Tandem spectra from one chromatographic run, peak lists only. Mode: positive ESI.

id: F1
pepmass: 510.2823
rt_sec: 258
mz_values: [104.1081, 115.9592, 116.0744, 133.9699, 209.9547, 238.9658, 254.9480, 255.9403, 257.1150, 260.9876, 261.9483, 287.0520, 294.9133, 296.8892, 332.8900, 349.0141, 350.3351, 378.9888, 397.3099, 444.2090, 475.2495, 510.2796]
intensity_values: [10, 18, 8, 11, 10, 12, 10, 12, 11, 11, 12, 10, 9, 9, 9, 12, 10, 12, 11, 9, 12, 100]

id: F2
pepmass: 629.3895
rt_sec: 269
mz_values: [245.1533, 253.1553, 335.2375, 336.2404, 353.2461, 354.2525, 371.2609, 372.2590, 389.2679, 399.2404, 408.2427, 408.7383, 417.2454, 417.7522, 426.2517, 426.7536, 427.2191, 429.2582, 445.2255, 463.2322, 464.2461, 481.2454]
intensity_values: [10, 10, 30, 10, 80, 38, 52, 24, 14, 10, 29, 10, 51, 25, 100, 44, 10, 40, 35, 20, 14, 25]

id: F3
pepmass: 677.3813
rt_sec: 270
mz_values: [245.1486, 268.1877, 274.2737, 335.2401, 353.2480, 354.2515, 371.2567, 372.2643, 389.2678, 408.2361, 408.7446, 417.2488, 417.7465, 426.2560, 426.7552, 429.2644, 447.2889, 464.2357, 481.2476, 629.3938, 629.8856, 657.3673]
intensity_values: [12, 14, 14, 41, 67, 17, 56, 17, 44, 12, 17, 12, 23, 100, 60, 39, 10, 12, 16, 12, 21, 11]

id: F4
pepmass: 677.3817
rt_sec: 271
mz_values: [271.1646, 335.2410, 353.2488, 354.2417, 371.2567, 389.2642, 390.2601, 399.2380, 408.2432, 408.7456, 417.2464, 426.2542, 426.7612, 429.2737, 430.7129, 444.1895, 472.2721, 494.7097, 596.1473, 629.8887, 647.3393, 648.8633]
intensity_values: [12, 16, 60, 19, 58, 36, 14, 13, 24, 12, 31, 100, 47, 16, 12, 11, 15, 12, 16, 15, 11, 16]

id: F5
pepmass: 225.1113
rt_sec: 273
mz_values: [79.0554, 95.0856, 97.0670, 101.9501, 102.9483, 109.1027, 114.0380, 114.9475, 132.9647, 141.0677, 158.9326, 169.0340, 171.0193, 176.0321, 190.9998, 191.9971, 193.0635, 198.1082, 207.0318, 208.0352, 209.0141, 210.0201]
intensity_values: [27, 69, 19, 27, 16, 22, 16, 16, 32, 18, 19, 19, 20, 18, 94, 29, 19, 20, 96, 36, 100, 28]

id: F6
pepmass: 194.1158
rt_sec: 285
mz_values: [79.0532, 85.9460, 91.0555, 91.9027, 107.0515, 108.0577, 109.9272, 113.9537, 116.9913, 135.0435, 136.0465, 137.0333, 154.0733, 154.9424, 162.8985, 164.0669, 170.9127, 172.9516, 188.9286, 190.9630, 192.1350, 194.1188]
intensity_values: [7, 6, 6, 6, 17, 7, 7, 7, 6, 100, 6, 6, 6, 11, 5, 6, 7, 6, 6, 7, 6, 6]

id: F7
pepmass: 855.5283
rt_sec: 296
mz_values: [340.1856, 443.3260, 447.2439, 449.1707, 465.2535, 483.2633, 484.2628, 503.3894, 520.2321, 524.2130, 542.6025, 551.2362, 563.2861, 575.1596, 655.7697, 681.9364, 701.0721, 723.8375, 723.9267, 739.3271, 779.1520, 855.5268]
intensity_values: [11, 19, 59, 11, 86, 29, 13, 11, 13, 13, 12, 12, 11, 10, 13, 10, 10, 12, 10, 12, 12, 100]

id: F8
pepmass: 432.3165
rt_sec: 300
mz_values: [119.0822, 123.0107, 133.9835, 147.0385, 147.1158, 157.1000, 202.8705, 216.1791, 223.8741, 227.1782, 264.1060, 267.8799, 302.1216, 316.9490, 321.2638, 322.8956, 326.8460, 364.0439, 389.2344, 413.2619, 413.3040, 429.2629]
intensity_values: [71, 61, 76, 82, 68, 76, 65, 70, 62, 65, 73, 91, 71, 80, 62, 73, 79, 85, 100, 79, 79, 61]

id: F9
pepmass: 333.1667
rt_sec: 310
mz_values: [81.0688, 82.0718, 83.0831, 90.0545, 123.1068, 143.1095, 162.9824, 200.9462, 211.8569, 230.9145, 234.9137, 249.8447, 272.0929, 277.1068, 281.9221, 282.2422, 295.1564, 296.2953, 303.0808, 309.0798, 314.3074, 333.1645]
intensity_values: [11, 10, 11, 13, 10, 13, 12, 12, 11, 12, 10, 13, 13, 13, 17, 10, 11, 19, 16, 14, 27, 100]

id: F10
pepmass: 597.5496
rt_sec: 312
mz_values: [94.0798, 164.9463, 240.8855, 249.9423, 288.2864, 310.1372, 310.2707, 311.2731, 318.9026, 327.9937, 344.8307, 372.1423, 380.9061, 385.1854, 421.3650, 448.0893, 465.1922, 496.1761, 512.8173, 515.9679, 517.7976, 544.5786]
intensity_values: [7, 7, 6, 7, 10, 5, 100, 14, 7, 7, 7, 7, 5, 8, 6, 5, 6, 5, 5, 11, 6, 7]

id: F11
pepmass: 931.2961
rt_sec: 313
mz_values: [103.0577, 136.0779, 196.1124, 217.0846, 226.0837, 278.1480, 310.2724, 311.2758, 395.2368, 411.2215, 461.1534, 485.2108, 490.9486, 550.9099, 561.3903, 644.0137, 645.0063, 659.3393, 688.3889, 710.4110, 717.8115, 809.9277]
intensity_values: [7, 13, 10, 8, 6, 11, 100, 10, 12, 7, 7, 7, 7, 6, 7, 22, 6, 7, 6, 6, 6, 7]

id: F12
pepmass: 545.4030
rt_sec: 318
mz_values: [144.9936, 158.9619, 198.9667, 218.0033, 233.1109, 235.0031, 255.8721, 255.9728, 258.9104, 304.8760, 310.0613, 335.0690, 335.1246, 335.2220, 367.8604, 370.4375, 375.4510, 387.7979, 408.1510, 417.1317, 428.1962, 545.3984]
intensity_values: [10, 8, 9, 9, 9, 9, 9, 10, 8, 11, 11, 10, 9, 8, 8, 8, 12, 8, 12, 8, 13, 100]

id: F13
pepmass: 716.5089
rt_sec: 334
mz_values: [81.0696, 95.0868, 97.1023, 110.1105, 119.0848, 254.2869, 255.2832, 266.2815, 284.2945, 285.3008, 286.3005, 302.1466, 302.3053, 303.3098, 304.3111, 437.1966]
intensity_values: [3, 5, 4, 2, 8, 3, 3, 11, 81, 16, 3, 2, 100, 18, 2, 3]

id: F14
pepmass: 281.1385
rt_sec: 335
mz_values: [95.0889, 97.1046, 99.0793, 119.0904, 121.0633, 132.0421, 158.9753, 159.9711, 162.0922, 168.9248, 173.0264, 174.9056, 179.9141, 182.8822, 186.2265, 188.9233, 190.9593, 196.9586, 197.0143, 238.9381, 254.2883, 279.2778]
intensity_values: [13, 11, 22, 16, 10, 13, 12, 14, 16, 12, 10, 16, 10, 11, 21, 11, 11, 11, 13, 17, 100, 14]

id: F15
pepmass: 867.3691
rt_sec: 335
mz_values: [104.1098, 159.0803, 171.1050, 196.9262, 215.1353, 240.1244, 250.1766, 328.9630, 437.1997, 453.1619, 454.1668, 455.1815, 487.8259, 533.7034, 563.7996, 582.6645, 635.0107, 642.1101, 728.3826, 793.2289, 801.6255, 809.5055]
intensity_values: [8, 10, 9, 8, 7, 7, 8, 8, 9, 100, 11, 9, 9, 8, 7, 11, 10, 8, 9, 9, 9, 8]

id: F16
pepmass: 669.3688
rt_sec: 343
mz_values: [216.8778, 277.1360, 283.8784, 298.3102, 315.0103, 333.9936, 352.3186, 366.9949, 394.1371, 413.2589, 442.1715, 466.3189, 499.7552, 534.9864, 558.9171, 560.0195, 563.1253, 581.1233, 587.2005, 597.3151, 622.0493, 669.3745]
intensity_values: [5, 6, 5, 12, 5, 8, 6, 5, 9, 5, 6, 6, 6, 8, 8, 6, 6, 7, 5, 7, 7, 100]

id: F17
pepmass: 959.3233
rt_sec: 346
mz_values: [101.0709, 118.0632, 124.0510, 136.0749, 166.9101, 183.1524, 187.1431, 237.9131, 312.0886, 314.8723, 338.3055, 338.9541, 339.3088, 525.9415, 559.2812, 600.1004, 644.0070, 745.3076, 765.8713, 821.0735, 860.1125, 905.8068]
intensity_values: [5, 5, 6, 8, 5, 6, 6, 5, 5, 6, 100, 5, 29, 6, 5, 6, 12, 5, 7, 5, 5, 5]

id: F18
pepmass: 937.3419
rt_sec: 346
mz_values: [138.0602, 177.9915, 193.9355, 298.3119, 299.3136, 316.3225, 317.3236, 318.3237, 377.1909, 432.2729, 519.2277, 544.4401, 545.4802, 585.1154, 622.0218, 633.5165, 666.3171, 677.8156, 714.7732, 779.6060, 783.4797, 787.7307]
intensity_values: [4, 3, 3, 31, 7, 100, 13, 3, 3, 3, 3, 3, 4, 3, 6, 3, 3, 5, 3, 4, 3, 5]

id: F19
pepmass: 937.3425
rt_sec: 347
mz_values: [83.0879, 86.0956, 131.9808, 241.1500, 244.0279, 280.3009, 281.2887, 298.3112, 299.3159, 316.3210, 317.3264, 318.3274, 342.1789, 373.0805, 376.1881, 391.7766, 529.2435, 548.3513, 579.5545, 792.1177, 794.9917, 876.4046]
intensity_values: [6, 9, 13, 5, 5, 12, 5, 42, 15, 100, 24, 10, 6, 5, 4, 5, 4, 5, 6, 7, 5, 5]

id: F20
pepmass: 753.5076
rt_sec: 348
mz_values: [128.9442, 129.1091, 200.9564, 239.0024, 272.8583, 295.1890, 309.9653, 339.1144, 421.7968, 437.1957, 438.1923, 439.1932, 473.0994, 516.1187, 566.9020, 601.1807, 617.0721, 630.8671, 655.7032, 662.7359, 666.4995, 734.0212]
intensity_values: [11, 12, 10, 10, 10, 10, 10, 16, 13, 100, 52, 13, 13, 9, 11, 10, 10, 12, 12, 10, 17, 11]

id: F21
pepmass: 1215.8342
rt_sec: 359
mz_values: [431.2581, 432.2579, 437.2656, 823.5393, 824.5427, 825.5477, 826.5489, 827.5393, 829.5577]
intensity_values: [6, 2, 2, 100, 57, 15, 4, 2, 4]

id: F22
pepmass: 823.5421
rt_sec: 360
mz_values: [195.1028, 293.0839, 358.2757, 413.2546, 415.2812, 416.3049, 431.2495, 432.2562, 435.2515, 437.1935, 437.2614, 449.2620, 450.2555, 467.2723, 468.2661, 488.1533, 576.8624, 610.9247, 627.0319, 627.3911, 627.8925, 823.5441]
intensity_values: [10, 7, 8, 10, 18, 9, 25, 10, 8, 18, 16, 48, 10, 18, 14, 8, 8, 8, 8, 17, 24, 100]

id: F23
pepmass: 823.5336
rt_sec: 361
mz_values: [149.1396, 357.2936, 414.3398, 429.2637, 431.2404, 437.1927, 437.2609, 438.2791, 449.2533, 450.2648, 463.1705, 467.2689, 468.2722, 533.7110, 550.3306, 609.8859, 627.8936, 628.3970, 697.3665, 765.3056, 808.3076, 823.5355]
intensity_values: [7, 9, 8, 12, 26, 24, 9, 7, 30, 12, 7, 21, 12, 7, 7, 8, 6, 10, 6, 7, 6, 100]

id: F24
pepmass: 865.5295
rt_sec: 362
mz_values: [357.2903, 367.1735, 409.1526, 415.2840, 417.1573, 437.2612, 438.2690, 439.2795, 449.2648, 473.2425, 474.2487, 475.2348, 476.3070, 499.2227, 522.2077, 622.0430, 637.3212, 640.2574, 684.7756, 775.2583, 823.5415, 826.5536]
intensity_values: [5, 5, 5, 6, 5, 25, 14, 5, 8, 100, 19, 16, 7, 5, 5, 6, 7, 4, 5, 5, 10, 6]

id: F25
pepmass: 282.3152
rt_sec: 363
mz_values: [83.0894, 91.0546, 93.0694, 104.1068, 120.0921, 124.9975, 136.9296, 149.1375, 154.9433, 167.0455, 168.9970, 177.0812, 191.1068, 191.1799, 192.9557, 199.8759, 229.9007, 238.9942, 240.1054, 269.1016, 279.7364, 282.3178]
intensity_values: [8, 5, 8, 12, 5, 6, 6, 7, 5, 5, 6, 6, 7, 5, 6, 5, 5, 6, 7, 5, 5, 100]

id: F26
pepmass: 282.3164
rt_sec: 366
mz_values: [83.0854, 84.9593, 91.0513, 98.1038, 116.9961, 130.8832, 131.0009, 134.0246, 157.0138, 164.9821, 173.0087, 184.0716, 208.0042, 216.0365, 218.9539, 228.9332, 245.8717, 264.9309, 280.3029, 282.3157]
intensity_values: [7, 13, 10, 8, 5, 8, 5, 8, 7, 7, 8, 10, 8, 7, 5, 7, 5, 7, 7, 100]

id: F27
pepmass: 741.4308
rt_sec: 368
mz_values: [127.0875, 234.9924, 236.9745, 255.2127, 259.0877, 311.2345, 361.3389, 412.2769, 433.1557, 437.2570, 466.9166, 496.9686, 497.2988, 502.1798, 572.6031, 581.0352, 614.4460, 627.0022, 635.1347, 737.5017, 738.5021, 741.4217]
intensity_values: [7, 7, 7, 12, 8, 7, 7, 8, 8, 9, 8, 8, 9, 8, 7, 8, 8, 9, 9, 14, 10, 100]

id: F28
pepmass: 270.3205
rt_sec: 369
mz_values: [74.9734, 102.1291, 107.0841, 109.0999, 136.9323, 139.1094, 149.0716, 166.9139, 171.9115, 183.0293, 183.0931, 184.2030, 186.2197, 187.2224, 192.9140, 226.2240, 240.2649, 261.0862, 263.0938, 266.8826, 267.0471, 270.3175]
intensity_values: [8, 17, 6, 7, 9, 6, 11, 5, 6, 8, 9, 6, 29, 5, 7, 8, 7, 7, 6, 8, 5, 100]

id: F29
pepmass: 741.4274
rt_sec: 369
mz_values: [103.0592, 104.1132, 116.9555, 137.0017, 171.0936, 254.2518, 265.0083, 313.2915, 320.9615, 344.7847, 372.2012, 379.7853, 517.2680, 570.0021, 571.1917, 583.0026, 606.2994, 667.0978, 696.9570, 737.4905, 738.5061, 741.4267]
intensity_values: [11, 17, 11, 12, 12, 18, 12, 11, 12, 13, 12, 13, 11, 12, 11, 16, 11, 15, 13, 17, 23, 100]

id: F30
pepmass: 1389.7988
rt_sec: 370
mz_values: [138.0551, 186.0783, 191.1162, 204.0889, 366.1393, 367.1386, 501.7575, 512.1952, 513.1979, 514.2153, 518.5132, 536.5058, 537.5250, 538.5172, 554.5188, 624.8172, 699.5618, 775.6836, 860.6245, 902.5558, 1018.3879, 1191.4785]
intensity_values: [19, 12, 8, 75, 62, 24, 7, 100, 30, 11, 13, 16, 7, 8, 11, 8, 10, 10, 9, 8, 8, 9]

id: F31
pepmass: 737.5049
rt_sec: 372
mz_values: [91.9633, 184.0707, 216.0268, 228.9543, 235.9823, 249.0063, 253.1415, 264.2664, 265.9303, 274.2766, 282.9244, 286.3089, 289.9872, 304.1656, 335.8686, 406.0192, 437.1920, 447.6526, 528.9855, 557.1008, 631.3829, 737.5028]
intensity_values: [9, 15, 9, 10, 8, 11, 8, 11, 11, 9, 9, 11, 10, 8, 9, 8, 15, 11, 8, 8, 11, 100]

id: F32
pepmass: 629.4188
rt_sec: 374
mz_values: [100.1071, 191.1074, 209.1228, 219.1653, 248.1630, 291.2169, 304.2217, 310.9227, 321.2582, 352.2190, 369.2395, 370.2467, 389.2338, 437.1906, 475.9604, 493.3170, 517.2883, 523.0021, 567.9909, 573.3528, 574.3567, 629.4252]
intensity_values: [10, 8, 8, 8, 14, 8, 9, 8, 20, 13, 100, 19, 8, 10, 8, 8, 34, 8, 9, 42, 20, 20]

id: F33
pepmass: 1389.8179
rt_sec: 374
mz_values: [80.9503, 104.1040, 168.0670, 186.0530, 186.0777, 204.0862, 366.1420, 367.1432, 368.1418, 421.2543, 507.8965, 512.1963, 513.1931, 514.2152, 518.4888, 536.4910, 537.5059, 538.5087, 548.9111, 698.5620, 860.6042, 877.2549]
intensity_values: [8, 6, 18, 6, 6, 40, 78, 27, 7, 6, 6, 100, 18, 13, 10, 13, 10, 6, 6, 13, 13, 6]

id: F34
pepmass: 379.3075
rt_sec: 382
mz_values: [128.9536, 139.0070, 156.8896, 158.0696, 167.1046, 177.0033, 182.0865, 184.8859, 195.0931, 249.0651, 274.8278, 301.0338, 306.9502, 315.8047, 317.2108, 337.3509, 341.2033, 364.2844, 370.6707, 377.1554, 379.3106]
intensity_values: [1, 1, 2, 1, 1, 1, 3, 1, 2, 1, 1, 1, 1, 1, 1, 1, 1, 2, 1, 2, 100]

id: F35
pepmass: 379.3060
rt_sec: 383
mz_values: [111.1154, 112.0371, 153.0217, 169.0818, 175.1056, 182.0852, 195.0903, 224.9764, 227.1402, 243.8684, 244.7973, 250.1445, 262.9211, 263.1765, 319.1816, 323.3185, 341.8479, 345.3211, 347.2018, 355.2176, 376.3574, 377.2294]
intensity_values: [57, 58, 61, 70, 52, 100, 51, 54, 51, 52, 42, 55, 49, 51, 38, 52, 41, 51, 39, 48, 43, 57]

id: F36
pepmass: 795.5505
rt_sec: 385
mz_values: [138.0561, 186.0701, 204.0860, 252.2681, 263.0111, 286.8292, 302.0191, 342.7607, 381.1445, 458.3049, 462.0157, 464.1367, 473.4147, 474.9630, 518.4807, 536.5060, 538.5125, 558.4788, 657.4930, 663.0043, 761.3602, 795.5417]
intensity_values: [6, 12, 17, 6, 6, 5, 8, 6, 5, 6, 5, 5, 5, 5, 8, 6, 16, 5, 6, 7, 5, 100]

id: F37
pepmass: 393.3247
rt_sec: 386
mz_values: [97.0665, 108.0554, 141.0212, 164.0849, 170.0988, 174.9870, 182.0843, 184.0738, 195.0931, 223.1546, 233.1581, 249.1658, 252.1008, 259.1189, 264.2724, 266.0829, 270.8473, 280.9905, 293.1120, 333.1464, 352.7625, 393.3282]
intensity_values: [10, 13, 12, 9, 10, 12, 11, 15, 9, 10, 13, 8, 10, 10, 8, 8, 9, 9, 8, 8, 13, 100]

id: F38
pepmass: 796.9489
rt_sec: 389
mz_values: [121.1032, 126.0545, 138.0540, 144.0664, 168.0654, 186.0776, 204.0857, 205.0858, 252.2712, 264.2703, 366.1396, 456.1606, 512.1912, 518.5007, 519.4905, 536.5121, 538.5138, 539.5328, 638.9502, 698.5629, 757.4395, 793.5365]
intensity_values: [12, 28, 17, 16, 26, 37, 100, 13, 14, 34, 27, 18, 21, 20, 23, 22, 68, 17, 11, 17, 12, 11]

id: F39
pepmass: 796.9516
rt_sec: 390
mz_values: [126.0536, 138.0580, 168.0661, 184.0790, 186.0789, 204.0868, 205.0906, 264.2675, 282.2810, 343.2219, 366.1383, 368.1337, 373.2714, 512.2057, 518.4942, 521.5098, 536.5073, 537.5111, 538.5223, 539.5137, 793.5193, 794.5424]
intensity_values: [17, 9, 10, 7, 16, 100, 10, 12, 6, 7, 8, 7, 8, 7, 16, 7, 20, 11, 19, 8, 6, 7]

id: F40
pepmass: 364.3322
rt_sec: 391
mz_values: [83.0619, 83.0904, 121.0656, 133.1000, 146.9769, 150.0665, 184.8895, 187.0272, 199.0328, 201.0747, 221.1932, 226.9514, 227.1813, 236.1285, 251.1575, 278.0821, 293.2957, 296.3247, 308.1285, 317.1669, 336.3462, 364.3348]
intensity_values: [8, 9, 10, 8, 7, 8, 6, 6, 14, 7, 7, 9, 6, 9, 6, 9, 5, 15, 7, 8, 10, 100]

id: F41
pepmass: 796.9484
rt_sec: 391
mz_values: [75.0446, 84.0451, 126.0552, 138.0539, 144.0638, 168.0652, 184.0721, 186.0764, 187.0777, 204.0877, 205.0870, 206.0896, 264.2702, 282.2835, 366.1373, 512.1955, 518.4944, 520.5104, 536.5035, 537.5097, 538.5196, 698.5687]
intensity_values: [5, 4, 25, 8, 5, 7, 6, 26, 8, 100, 7, 5, 22, 5, 31, 6, 19, 6, 27, 10, 15, 5]

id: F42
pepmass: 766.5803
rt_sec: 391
mz_values: [126.0521, 138.0535, 158.9882, 184.0735, 186.0733, 204.0840, 255.1776, 261.1110, 264.2653, 265.1401, 265.2710, 266.1823, 266.2898, 406.7383, 438.1855, 520.5020, 536.5116, 541.3274, 573.0638, 646.6479, 763.6750, 766.5742]
intensity_values: [9, 14, 8, 24, 11, 18, 10, 7, 25, 10, 10, 7, 7, 8, 8, 8, 7, 8, 8, 8, 8, 100]

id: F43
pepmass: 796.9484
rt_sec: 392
mz_values: [126.0554, 138.0553, 144.0654, 168.0670, 184.0777, 186.0778, 187.0814, 204.0872, 205.0896, 252.2694, 264.2676, 301.1368, 366.1405, 506.4908, 518.4907, 519.4984, 520.5104, 521.3857, 536.5065, 537.5044, 538.5179, 539.5215]
intensity_values: [21, 11, 4, 12, 4, 37, 4, 100, 13, 6, 20, 4, 25, 4, 13, 14, 6, 5, 14, 12, 13, 6]

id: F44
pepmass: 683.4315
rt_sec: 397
mz_values: [83.0854, 84.0917, 90.9775, 182.9300, 208.0862, 265.8642, 335.0435, 369.1988, 371.0407, 387.1974, 395.2067, 412.7565, 451.3040, 528.0068, 529.2405, 561.0075, 562.5443, 586.1924, 628.4859, 680.4643, 681.6465, 683.4305]
intensity_values: [6, 7, 6, 6, 6, 6, 6, 6, 7, 12, 7, 9, 6, 6, 7, 9, 6, 7, 6, 7, 6, 100]

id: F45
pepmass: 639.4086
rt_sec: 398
mz_values: [100.1215, 132.0473, 148.0707, 177.1224, 207.1125, 211.0295, 245.1194, 251.1796, 252.2677, 277.0766, 285.2442, 289.9178, 294.3080, 304.8276, 339.0237, 361.2927, 384.2569, 405.0089, 495.4345, 591.2715, 637.4059, 639.4064]
intensity_values: [9, 7, 7, 7, 6, 10, 11, 8, 6, 7, 7, 8, 7, 7, 7, 9, 7, 7, 11, 13, 8, 100]

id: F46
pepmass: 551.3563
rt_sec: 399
mz_values: [95.0501, 117.9586, 158.1261, 168.0677, 218.0743, 219.1674, 231.0494, 235.1019, 252.2660, 264.2686, 283.2903, 297.2557, 345.1747, 347.2952, 412.9540, 415.0483, 418.4338, 419.1541, 465.2448, 548.5537, 549.3897, 551.3622]
intensity_values: [7, 7, 7, 7, 9, 7, 8, 7, 8, 23, 7, 7, 7, 8, 9, 7, 7, 7, 8, 7, 12, 100]

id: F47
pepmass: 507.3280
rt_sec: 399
mz_values: [80.9493, 86.0978, 104.1059, 125.0974, 132.0430, 183.0235, 183.1637, 188.0012, 191.0274, 209.1483, 236.2366, 264.2591, 277.1400, 358.2496, 368.1394, 405.1628, 410.2618, 424.7516, 427.9402, 447.2997, 448.2615, 507.3250]
intensity_values: [9, 5, 5, 6, 7, 8, 6, 7, 6, 6, 14, 6, 6, 6, 8, 6, 5, 5, 7, 9, 6, 100]

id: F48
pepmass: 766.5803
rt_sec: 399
mz_values: [112.0756, 140.0673, 148.1171, 149.1316, 169.1004, 184.0727, 184.8876, 185.0753, 221.1498, 265.2731, 317.1997, 339.2812, 348.2867, 357.2885, 358.2703, 366.1490, 388.2191, 469.2733, 484.3398, 683.9435, 764.5350, 766.5799]
intensity_values: [1, 1, 1, 1, 1, 3, 2, 2, 1, 2, 1, 1, 1, 4, 2, 1, 1, 1, 1, 1, 2, 100]

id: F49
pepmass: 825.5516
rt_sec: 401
mz_values: [184.0739, 204.0885, 216.9761, 264.2693, 278.1291, 278.2432, 282.2794, 284.0151, 317.2157, 329.0917, 381.0347, 492.2818, 523.4756, 618.4041, 687.6442, 723.9706, 766.5776, 767.5985, 768.5861, 769.5853, 822.6707, 825.5507]
intensity_values: [71, 7, 8, 24, 8, 7, 7, 7, 8, 7, 7, 7, 8, 7, 7, 9, 56, 24, 14, 11, 7, 100]

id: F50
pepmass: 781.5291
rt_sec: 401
mz_values: [97.0310, 132.9725, 158.9681, 168.1341, 184.0740, 264.2722, 265.2747, 277.2592, 284.2968, 317.2042, 353.2521, 357.2799, 427.3659, 514.9958, 518.4747, 524.4924, 525.5367, 564.0067, 597.5676, 779.4300, 779.6067, 781.5281]
intensity_values: [4, 3, 4, 3, 15, 4, 3, 3, 4, 7, 4, 6, 4, 4, 4, 6, 5, 3, 3, 4, 4, 100]

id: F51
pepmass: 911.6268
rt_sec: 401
mz_values: [126.0541, 189.0327, 204.0822, 280.8500, 282.0013, 297.1339, 317.2116, 341.3188, 402.2863, 411.3862, 522.3828, 597.2595, 601.0020, 605.5489, 657.3625, 767.5872, 768.5877, 770.6043, 772.1052, 909.5835, 909.7484, 911.6284]
intensity_values: [9, 8, 8, 9, 8, 8, 14, 8, 9, 9, 9, 8, 12, 12, 7, 25, 15, 9, 8, 8, 9, 100]

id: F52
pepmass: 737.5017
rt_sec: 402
mz_values: [184.0723, 187.0997, 236.1682, 264.2667, 272.8805, 282.2312, 334.2839, 351.6791, 381.3542, 455.3364, 456.3289, 479.1109, 518.5271, 572.5433, 577.5067, 586.4214, 641.2158, 673.5139, 691.5198, 721.6826, 735.4633, 737.5001]
intensity_values: [43, 7, 6, 23, 5, 6, 5, 5, 6, 32, 9, 7, 6, 5, 5, 6, 6, 5, 7, 6, 5, 100]

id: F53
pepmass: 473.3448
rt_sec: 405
mz_values: [153.0548, 183.9106, 189.0033, 191.1023, 196.9171, 197.9317, 207.9434, 236.0566, 266.2862, 274.2528, 283.8551, 289.0873, 315.0713, 334.2700, 360.2813, 364.3314, 387.7722, 408.3520, 409.8781, 454.9639, 471.3892, 473.3407]
intensity_values: [9, 10, 10, 11, 8, 11, 9, 10, 7, 7, 11, 9, 8, 13, 8, 9, 8, 7, 9, 9, 9, 100]

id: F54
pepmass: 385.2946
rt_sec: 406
mz_values: [109.0957, 126.9684, 129.1037, 147.1010, 184.8906, 198.1891, 200.0919, 208.1284, 214.0468, 216.2317, 223.1134, 224.8826, 280.0761, 308.3382, 311.2939, 326.0946, 327.1737, 341.1926, 343.1395, 383.2522, 383.2755, 385.2972]
intensity_values: [8, 9, 17, 8, 8, 8, 10, 10, 12, 7, 12, 15, 10, 9, 9, 9, 8, 7, 10, 7, 9, 100]

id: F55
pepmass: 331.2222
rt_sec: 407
mz_values: [103.0407, 123.0073, 137.0066, 152.8764, 165.8772, 176.0165, 186.9858, 195.0891, 208.0143, 214.2203, 221.1233, 249.1716, 251.2422, 254.8747, 258.8566, 270.8479, 272.8593, 272.8821, 303.1751, 329.1859, 329.2248, 331.2222]
intensity_values: [10, 9, 7, 9, 18, 15, 13, 14, 5, 7, 8, 9, 7, 9, 11, 10, 9, 12, 6, 5, 14, 100]

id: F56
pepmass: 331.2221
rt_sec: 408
mz_values: [81.0734, 86.1050, 97.1014, 104.9933, 109.0646, 121.0996, 127.0846, 140.9833, 159.0070, 167.0079, 174.9865, 176.9297, 186.8793, 200.8587, 208.1320, 219.1382, 219.8750, 230.8703, 236.8816, 258.8605, 272.8746, 331.2220]
intensity_values: [11, 9, 11, 9, 7, 9, 6, 8, 7, 7, 7, 8, 7, 6, 9, 12, 11, 8, 9, 9, 7, 100]

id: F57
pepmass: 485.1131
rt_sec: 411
mz_values: [86.0969, 105.0735, 120.0777, 140.0550, 148.0598, 160.0847, 168.0829, 169.0517, 169.0819, 172.9864, 184.0766, 223.1024, 283.2618, 314.1894, 353.9276, 357.0684, 379.3026, 420.6588, 437.2653, 441.3218, 483.3116, 485.1113]
intensity_values: [20, 17, 60, 18, 21, 17, 15, 20, 20, 16, 21, 17, 17, 17, 18, 15, 18, 16, 26, 18, 16, 100]

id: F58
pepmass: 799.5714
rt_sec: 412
mz_values: [86.1000, 138.0584, 184.0743, 185.0729, 187.0786, 204.0863, 215.1769, 226.9561, 245.1516, 252.2696, 264.2689, 305.9813, 314.9418, 337.2533, 355.2646, 356.2650, 357.2701, 373.2798, 374.2747, 661.6108, 709.5255, 727.5198]
intensity_values: [9, 5, 66, 8, 7, 6, 7, 6, 15, 7, 18, 6, 5, 9, 100, 45, 10, 6, 9, 8, 6, 6]

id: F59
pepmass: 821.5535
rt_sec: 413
mz_values: [86.0978, 184.0734, 185.0771, 264.2664, 766.5876, 817.6725, 821.5546]
intensity_values: [7, 100, 9, 3, 3, 2, 19]

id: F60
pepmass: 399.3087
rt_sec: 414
mz_values: [82.9437, 107.0878, 113.0981, 114.0406, 159.0290, 163.0833, 167.0102, 190.0658, 192.1622, 212.0674, 222.0969, 253.1083, 265.2704, 296.0945, 298.2794, 299.1999, 311.2869, 337.1689, 374.8428, 397.1229, 397.2401, 399.3093]
intensity_values: [8, 7, 7, 10, 7, 8, 9, 8, 8, 9, 7, 7, 7, 8, 11, 9, 9, 7, 7, 7, 7, 100]

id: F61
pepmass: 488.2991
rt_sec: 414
mz_values: [164.9207, 179.1825, 207.0941, 217.0325, 220.0582, 236.1652, 240.2348, 262.0358, 275.2307, 310.3093, 385.3196, 389.1867, 430.2274, 430.3703, 432.2339, 433.2458, 433.3647, 442.2274, 451.2533, 486.3667, 486.5013, 488.2959]
intensity_values: [6, 5, 7, 5, 5, 6, 18, 6, 5, 5, 6, 9, 5, 5, 16, 9, 5, 5, 5, 8, 9, 100]

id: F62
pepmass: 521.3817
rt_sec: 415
mz_values: [82.0656, 83.0866, 85.1038, 95.0856, 99.0831, 109.0997, 184.0714, 243.1592, 244.1620, 252.2679, 264.2684, 265.1427, 265.2732, 266.1476, 282.2770, 283.2878, 382.3764, 383.3125, 411.3499, 412.3447, 519.5229, 521.3848]
intensity_values: [5, 5, 5, 6, 8, 4, 6, 23, 6, 10, 100, 10, 23, 4, 16, 5, 5, 8, 7, 5, 5, 48]

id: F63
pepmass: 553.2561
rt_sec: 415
mz_values: [90.9772, 119.0886, 158.9639, 211.2056, 229.1149, 253.2731, 262.2556, 264.2698, 265.2725, 266.2738, 280.2656, 282.2815, 311.2882, 419.1896, 420.1824, 483.3938, 534.5751, 538.5167, 550.6306, 551.3364, 551.6351, 553.2548]
intensity_values: [2, 2, 2, 2, 1, 2, 2, 17, 5, 2, 2, 3, 4, 5, 3, 1, 2, 2, 16, 2, 5, 100]

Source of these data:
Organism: Bacteroides caccae
Acquired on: maXis
Study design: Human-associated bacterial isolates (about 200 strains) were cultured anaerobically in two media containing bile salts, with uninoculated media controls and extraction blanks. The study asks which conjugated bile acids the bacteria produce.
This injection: time: 72 h anaerobic incubation; strain: Bacteroides caccae CL03T12C61; method: polar C18 reverse phase, positive ESI, maXis Q-ToF; extract: methanol; material: bacterial culture; medium: fecal culture medium with bile salts
Study: Human-associated bacteria cultured with bile acids
Repository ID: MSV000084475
